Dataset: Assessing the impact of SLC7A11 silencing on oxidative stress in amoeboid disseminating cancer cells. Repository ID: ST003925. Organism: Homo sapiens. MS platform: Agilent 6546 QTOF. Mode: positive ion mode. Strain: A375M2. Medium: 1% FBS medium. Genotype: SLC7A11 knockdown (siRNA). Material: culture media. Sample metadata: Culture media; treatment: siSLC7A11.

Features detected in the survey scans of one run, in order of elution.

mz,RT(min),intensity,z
121.050,1.24,3.4e4,-
604.789,1.24,1.1e4,-
418.876,1.24,8.4e3,-
394.850,1.24,6.8e3,-
412.860,1.26,3.3e4,-
252.142,1.26,1.4e4,-
610.805,1.26,1.1e4,-
940.731,1.26,5.8e3,-
123.054,1.27,8.0e3,-
405.844,1.29,1.8e4,-
802.729,1.29,6.3e3,-
786.766,1.31,8.5e3,-
202.923,1.34,1.4e4,-
594.838,1.34,6.9e3,-
211.143,1.36,9.4e3,-
603.787,1.36,8.2e3,-
795.714,1.37,5.6e3,-
126.054,1.42,1.2e4,-
779.749,1.44,6.3e3,-
750.794,1.44,6.2e3,-
104.106,1.44,5.6e3,-
926.758,1.46,5.9e3,-
581.807,1.47,2.1e4,-
1490.611,1.47,5.7e3,-
103.955,1.47,5.5e3,-
1102.719,1.47,5.4e3,-
922.004,1.51,2.3e4,1
757.769,1.51,7.9e3,-
933.732,1.51,7.2e3,-
904.780,1.52,8.2e3,-
1452.668,1.54,8.9e3,1
1080.742,1.54,7.3e3,-
1131.674,1.54,5.6e3,-
902.800,1.56,2.4e4,-
552.854,1.56,2.1e4,-
728.817,1.56,8.5e3,-
1314.669,1.56,5.8e3,-
1094.730,1.57,2.3e4,-
1468.634,1.57,1.1e4,-
880.820,1.57,9.3e3,-
